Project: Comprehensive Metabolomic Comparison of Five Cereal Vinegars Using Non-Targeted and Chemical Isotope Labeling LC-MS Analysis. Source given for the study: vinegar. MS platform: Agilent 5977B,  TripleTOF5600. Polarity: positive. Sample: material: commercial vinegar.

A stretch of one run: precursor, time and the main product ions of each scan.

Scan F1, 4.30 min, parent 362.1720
Mz: 144.0769 | i: 100.0
Mz: 344.1786 | i: 44.4
Mz: 188.1089 | i: 30.7
Mz: 158.0958 | i: 26.3
Mz: 144.0852 | i: 17.9
Mz: 198.0913 | i: 16.8
Mz: 332.1666 | i: 16.3
Mz: 182.0930 | i: 16.1
Mz: 171.0878 | i: 15.6
Mz: 154.0640 | i: 14.8
Mz: 168.0803 | i: 11.6
Mz: 86.0938 | i: 8.3
Mz: 79.0550 | i: 8.0
Mz: 143.0757 | i: 7.1
Mz: 86.1020 | i: 5.5
Mz: 265.0968 | i: 4.9
Mz: 153.0663 | i: 3.7
Mz: 128.0621 | i: 3.4

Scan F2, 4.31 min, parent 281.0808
Mz: 263.0648 | i: 100.0
Mz: 205.9959 | i: 67.1
Mz: 248.9894 | i: 40.3
Mz: 265.0228 | i: 34.6
Mz: 121.9891 | i: 21.1
Mz: 148.0989 | i: 20.7
Mz: 150.0209 | i: 15.6
Mz: 191.0912 | i: 11.8
Mz: 77.0354 | i: 11.2
Mz: 152.0370 | i: 10.5
Mz: 56.9690 | i: 9.6
Mz: 121.9939 | i: 9.4
Mz: 204.9857 | i: 9.1
Mz: 150.0344 | i: 7.8
Mz: 238.1100 | i: 6.6
Mz: 183.0055 | i: 5.8
Mz: 150.9800 | i: 5.2
Mz: 150.9956 | i: 5.2
Mz: 55.0584 | i: 3.2

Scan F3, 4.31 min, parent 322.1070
Mz: 263.0717 | i: 100.0
Mz: 281.0805 | i: 52.3
Mz: 206.0007 | i: 43.9
Mz: 121.9906 | i: 38.9
Mz: 225.1199 | i: 32.1
Mz: 253.0814 | i: 19.5
Mz: 253.0936 | i: 18.2
Mz: 140.0028 | i: 14.5
Mz: 204.9905 | i: 14.2
Mz: 235.0872 | i: 11.7
Mz: 152.0405 | i: 9.4
Mz: 138.0515 | i: 9.0
Mz: 204.1121 | i: 6.6
Mz: 150.9801 | i: 5.6
Mz: 271.0873 | i: 5.0
Mz: 235.0731 | i: 4.7
Mz: 56.9684 | i: 3.5
Mz: 164.9974 | i: 2.9

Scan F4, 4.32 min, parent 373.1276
Mz: 263.0720 | i: 100.0
Mz: 355.1181 | i: 86.2
Mz: 281.0832 | i: 35.2
Mz: 268.9958 | i: 28.2
Mz: 295.0620 | i: 26.9
Mz: 205.9977 | i: 23.0
Mz: 272.0813 | i: 22.4
Mz: 131.0022 | i: 21.8
Mz: 121.9898 | i: 21.0
Mz: 86.0983 | i: 18.8
Mz: 373.1293 | i: 15.5
Mz: 250.9748 | i: 13.7
Mz: 252.9730 | i: 11.3
Mz: 357.0683 | i: 11.1
Mz: 56.9674 | i: 8.4
Mz: 116.0720 | i: 8.3
Mz: 266.9933 | i: 8.1
Mz: 73.0482 | i: 7.9
Mz: 253.0803 | i: 7.8
Mz: 191.0229 | i: 7.7
Mz: 268.0057 | i: 7.6
Mz: 204.9856 | i: 7.5

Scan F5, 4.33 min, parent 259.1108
Mz: 160.0439 | i: 100.0
Mz: 131.0016 | i: 46.0
Mz: 114.0355 | i: 41.1
Mz: 259.1139 | i: 26.4
Mz: 72.0823 | i: 20.9
Mz: 55.0584 | i: 12.2
Mz: 82.9818 | i: 12.0
Mz: 56.9661 | i: 9.3
Mz: 58.9978 | i: 8.2
Mz: 211.0884 | i: 7.2
Mz: 112.9936 | i: 7.0
Mz: 166.9863 | i: 6.4
Mz: 86.0989 | i: 6.1
Mz: 55.9442 | i: 4.9
Mz: 93.0663 | i: 4.7
Mz: 70.0636 | i: 4.1
Mz: 155.0835 | i: 4.1
Mz: 104.9976 | i: 3.4
Mz: 102.0384 | i: 3.3
Mz: 98.9740 | i: 3.3
Mz: 56.0533 | i: 3.1
Mz: 68.0495 | i: 2.7

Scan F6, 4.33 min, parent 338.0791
Mz: 297.0505 | i: 100.0
Mz: 239.1351 | i: 56.9
Mz: 155.9753 | i: 32.2
Mz: 145.1028 | i: 24.7
Mz: 139.9741 | i: 20.3
Mz: 139.9877 | i: 13.3
Mz: 279.0439 | i: 13.2
Mz: 320.1342 | i: 11.8
Mz: 166.9908 | i: 10.2
Mz: 166.0926 | i: 10.2
Mz: 223.0551 | i: 9.9
Mz: 84.0471 | i: 8.5
Mz: 138.0565 | i: 7.8
Mz: 294.1441 | i: 6.8
Mz: 152.1067 | i: 6.5
Mz: 150.0564 | i: 6.5
Mz: 239.9806 | i: 6.1
Mz: 223.0449 | i: 5.9
Mz: 120.0800 | i: 5.8
Mz: 178.0811 | i: 5.3
Mz: 173.0937 | i: 5.2
Mz: 320.1563 | i: 4.7

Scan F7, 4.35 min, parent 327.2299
Mz: 98.9864 | i: 100.0
Mz: 72.0835 | i: 32.1
Mz: 80.9752 | i: 26.4
Mz: 227.0875 | i: 25.3
Mz: 152.0613 | i: 20.7
Mz: 263.0579 | i: 20.4
Mz: 202.0807 | i: 17.9
Mz: 180.0658 | i: 16.9
Mz: 152.0222 | i: 15.5
Mz: 152.0670 | i: 15.5
Mz: 239.1683 | i: 13.0
Mz: 84.0800 | i: 11.5
Mz: 82.9850 | i: 11.5
Mz: 77.0403 | i: 11.0
Mz: 168.0995 | i: 10.9
Mz: 168.0483 | i: 10.9
Mz: 86.0997 | i: 7.8
Mz: 229.1027 | i: 6.4
Mz: 228.0956 | i: 6.3
Mz: 168.0675 | i: 5.4
Mz: 151.0545 | i: 5.2

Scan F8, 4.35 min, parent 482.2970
Mz: 213.1219 | i: 100.0
Mz: 346.1351 | i: 33.6
Mz: 390.1376 | i: 24.2
Mz: 284.1591 | i: 23.9
Mz: 171.1526 | i: 20.2
Mz: 169.0931 | i: 13.4
Mz: 70.0688 | i: 11.9
Mz: 390.1185 | i: 10.2
Mz: 270.1848 | i: 9.5
Mz: 141.0948 | i: 9.2
Mz: 72.0813 | i: 7.7
Mz: 199.1375 | i: 7.3
Mz: 328.1304 | i: 7.0
Mz: 116.0728 | i: 6.9
Mz: 166.0483 | i: 1.7

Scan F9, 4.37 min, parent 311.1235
Mz: 161.0697 | i: 100.0
Mz: 221.0833 | i: 52.7
Mz: 185.0721 | i: 42.9
Mz: 245.0894 | i: 37.0
Mz: 157.0747 | i: 29.6
Mz: 149.1078 | i: 28.9
Mz: 131.0562 | i: 27.1
Mz: 239.0765 | i: 24.4
Mz: 173.0686 | i: 20.7
Mz: 173.0797 | i: 20.7
Mz: 160.0575 | i: 19.9
Mz: 67.0548 | i: 19.4
Mz: 121.0608 | i: 17.3
Mz: 311.1263 | i: 13.9
Mz: 293.1088 | i: 13.5
Mz: 73.0521 | i: 13.5
Mz: 70.0701 | i: 13.2
Mz: 203.0809 | i: 11.2
Mz: 117.0596 | i: 8.5
Mz: 56.9637 | i: 5.9

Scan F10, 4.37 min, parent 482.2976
Mz: 213.1229 | i: 100.0
Mz: 284.1604 | i: 36.3
Mz: 390.1183 | i: 32.6
Mz: 346.1469 | i: 29.4
Mz: 390.1483 | i: 27.0
Mz: 329.1054 | i: 23.5
Mz: 171.1510 | i: 19.6
Mz: 199.1402 | i: 18.2
Mz: 70.0682 | i: 18.0
Mz: 272.0949 | i: 11.9
Mz: 240.0938 | i: 11.1
Mz: 141.1075 | i: 8.5
Mz: 72.0817 | i: 7.9
Mz: 464.1870 | i: 6.2
Mz: 202.0219 | i: 6.1
Mz: 169.0930 | i: 5.6
Mz: 346.1291 | i: 5.3
Mz: 328.1314 | i: 5.2
Mz: 183.0789 | i: 3.9
Mz: 171.1459 | i: 3.8
Mz: 239.0972 | i: 2.2
Mz: 169.0000 | i: 1.9

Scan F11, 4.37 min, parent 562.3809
Mz: 247.1613 | i: 100.0
Mz: 171.1473 | i: 79.1
Mz: 316.2200 | i: 62.0
Mz: 199.1445 | i: 51.3
Mz: 213.1240 | i: 17.7
Mz: 317.2197 | i: 5.4
Mz: 171.1127 | i: 4.0
Mz: 73.0829 | i: 2.6
Mz: 72.0813 | i: 2.6

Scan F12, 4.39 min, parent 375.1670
Mz: 158.0954 | i: 100.0
Mz: 168.0800 | i: 35.3
Mz: 185.1015 | i: 34.2
Mz: 143.0717 | i: 28.5
Mz: 196.0750 | i: 26.6
Mz: 201.0461 | i: 24.5
Mz: 170.0606 | i: 22.6
Mz: 167.0679 | i: 20.7
Mz: 283.1491 | i: 12.4
Mz: 116.0359 | i: 12.1
Mz: 270.9919 | i: 11.4
Mz: 159.0807 | i: 9.8
Mz: 142.0620 | i: 9.8
Mz: 130.0634 | i: 9.4
Mz: 169.0527 | i: 9.0
Mz: 283.1286 | i: 8.0
Mz: 145.0629 | i: 7.3
Mz: 283.0514 | i: 7.3
Mz: 296.1211 | i: 6.0
Mz: 173.0585 | i: 5.7
Mz: 265.1300 | i: 5.6
Mz: 205.0537 | i: 5.0
